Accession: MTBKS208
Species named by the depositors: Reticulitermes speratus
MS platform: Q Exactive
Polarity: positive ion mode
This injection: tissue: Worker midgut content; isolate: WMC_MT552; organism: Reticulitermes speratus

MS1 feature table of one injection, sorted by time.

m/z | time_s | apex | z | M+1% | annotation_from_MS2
403.2035 | 2128 | 1.4e5 | - | - |
744.5549 | 2130 | 6.6e7 | 1 | 45 |
782.5103 | 2130 | 8.4e6 | 1 | 45 |
766.5362 | 2130 | 7.5e6 | 1 | 45 |
1488.1037 | 2130 | 1.1e6 | 1 | 98 |
603.5356 | 2130 | 9.0e5 | 1 | 42 | C39H72O5 [M+H-H2O]+
828.5077 | 2130 | 7.8e5 | 1 | 38 |
788.5176 | 2130 | 6.3e5 | 1 | 49 |
763.5272 | 2130 | 5.5e5 | 2 | 94 |
1510.0847 | 2130 | 4.4e5 | 1 | 111 |
473.1322 | 2130 | 4.2e5 | 1 | 25 |
843.4747 | 2130 | 4.0e5 | - | - |
445.2883 | 2130 | 3.5e5 | 2 | 50 |
800.4744 | 2130 | 3.0e5 | 1 | 57 |
1135.8057 | 2130 | 2.7e5 | - | - |
1526.0557 | 2130 | 2.5e5 | 1 | 107 |
452.2030 | 2130 | 2.4e5 | - | - |
1146.2946 | 2130 | 2.1e5 | 2 | 135 |
1143.7883 | 2130 | 2.0e5 | - | - |
1154.2791 | 2130 | 1.9e5 | 1 | 74 |
552.5351 | 2130 | 1.8e5 | 1 | 30 | C35H69NO3 [M+H]+
882.4369 | 2130 | 1.7e5 | 1 | 47 |
1136.3026 | 2130 | 1.7e5 | - | - |
857.5244 | 2130 | 1.7e5 | 1 | 61 |
925.5132 | 2130 | 1.4e5 | 1 | 46 |
804.4926 | 2133 | 7.2e5 | 1 | 47 |
844.4792 | 2133 | 4.7e5 | 1 | 39 |
820.4651 | 2133 | 3.2e5 | 1 | 45 |
866.4616 | 2133 | 2.9e5 | 1 | 43 |
850.4889 | 2133 | 2.2e5 | 1 | 49 |
744.4990 | 2133 | 1.7e5 | - | - |
679.3358 | 2133 | 1.6e5 | - | - |
537.5358 | 2137 | 4.2e5 | 1 | 38 |
582.5460 | 2137 | 2.6e5 | 1 | 36 | C36H72NO4+
660.5424 | 2137 | 1.4e5 | 1 | 39 |
620.5026 | 2137 | 1.4e5 | - | - |
769.5580 | 2139 | 3.1e5 | - | - |
608.5253 | 2139 | 1.7e5 | 1 | 43 |
629.4550 | 2141 | 1.5e5 | - | - |
567.4177 | 2146 | 1.6e5 | 1 | 36 |
796.5831 | 2148 | 2.1e5 | 1 | 44 |
779.6041 | 2148 | 1.8e5 | 1 | 43 | C43H85N2O6P [M+Na]+
757.6225 | 2150 | 1.6e6 | 1 | 53 | SM 38:2;O2, C43H85N2O6P [M+H]+
532.4399 | 2152 | 1.7e6 | 1 | 36 |
732.5547 | 2152 | 8.1e5 | 1 | 41 | PE 35:1, C40H78NO8P [M+H]+
553.3691 | 2152 | 5.8e5 | 1 | 32 |
515.4126 | 2152 | 3.5e5 | 1 | 29 |
537.3950 | 2152 | 2.8e5 | 1 | 36 |
754.5361 | 2152 | 1.6e5 | 1 | 35 |
770.5698 | 2154 | 1.4e5 | 1 | 46 | C43H81NO8P+
686.5571 | 2156 | 3.1e5 | 1 | 33 |
707.4862 | 2156 | 1.9e5 | 1 | 56 |
582.5460 | 2160 | 2.4e5 | 1 | 42 |
684.2036 | 2164 | 1.8e6 | 1 | 61 |
655.4704 | 2164 | 6.5e5 | 1 | 42 |
746.6061 | 2164 | 1.6e5 | 1 | 48 |
634.5410 | 2166 | 8.4e5 | 1 | 45 |
639.4962 | 2166 | 2.4e5 | 1 | 45 |
732.5546 | 2176 | 1.0e6 | 1 | 43 | PE 35:1, C40H78NO8P [M+H]+
800.6173 | 2176 | 3.2e5 | 1 | 54 | C45H87NO8P+
754.5365 | 2176 | 2.2e5 | 1 | 42 | C40H78NO8P [M+Na]+
770.5105 | 2176 | 1.7e5 | 1 | 41 |
772.6221 | 2176 | 1.4e5 | 1 | 60 |
699.5800 | 2178 | 1.6e5 | 1 | 45 |
684.5779 | 2178 | 1.4e5 | 1 | 43 |
546.5248 | 2180 | 3.6e5 | 1 | 35 | C36H68NO2+
702.5433 | 2180 | 2.0e5 | 1 | 46 |
602.4913 | 2180 | 1.5e5 | 1 | 31 |
584.5254 | 2187 | 7.1e5 | 1 | 40 |
605.4547 | 2187 | 6.5e5 | 1 | 38 | C35H66KO5+
589.4806 | 2187 | 3.0e5 | 1 | 43 |
710.5936 | 2189 | 3.5e5 | 1 | 46 | C42H80NO7+
758.5705 | 2189 | 2.4e5 | 1 | 50 |
796.6219 | 2189 | 1.8e5 | 1 | 46 |
762.6014 | 2191 | 1.3e6 | 1 | 44 | PC 34:0, C42H84NO8P [M+H]+
579.4389 | 2191 | 2.9e5 | 1 | 37 |
558.5095 | 2191 | 2.1e5 | 1 | 39 | DG 30:0, C33H64O5 [M+NH4]+
604.4933 | 2191 | 1.8e5 | 1 | 34 |
731.5229 | 2191 | 1.5e5 | 1 | 50 |
563.4649 | 2191 | 1.5e5 | 1 | 47 |
729.5631 | 2195 | 1.5e5 | - | - |
759.6380 | 2197 | 2.9e5 | 1 | 47 | SM 38:1;O2, C43H87N2O6P [M+H]+
566.5512 | 2199 | 1.8e5 | - | - | Cer 36:1;O2, C36H71NO3 [M+H]+
772.6222 | 2201 | 5.5e5 | 1 | 55 | PC O-36:2, C44H86NO7P [M+H]+
752.5594 | 2201 | 4.7e5 | 1 | 46 | C43H79NO7P+
612.4751 | 2203 | 4.5e5 | - | - |
613.4808 | 2203 | 3.3e5 | 1 | 41 |
635.4647 | 2203 | 1.9e5 | 1 | 55 |
630.5096 | 2205 | 1.3e6 | 1 | 40 |
651.4386 | 2205 | 7.8e5 | 1 | 46 |
788.6174 | 2207 | 2.5e7 | 1 | 49 | PC 36:1, C44H86NO8P [M+H]+
584.5254 | 2207 | 3.5e6 | 1 | 39 | DG 32:1, C35H66O5 [M+NH4]+
605.4547 | 2207 | 2.8e6 | 1 | 37 |
810.5990 | 2207 | 1.3e6 | 1 | 50 | C44H86NNaO8P+
589.4805 | 2207 | 1.3e6 | 1 | 35 |
826.5731 | 2207 | 1.1e6 | 1 | 54 | C44H86KNO8P+
624.2365 | 2207 | 4.1e5 | 1 | 49 |
878.5861 | 2207 | 1.4e5 | 1 | 54 |
947.5920 | 2207 | 1.3e5 | 1 | 47 |
872.5727 | 2209 | 1.7e5 | 1 | 63 |
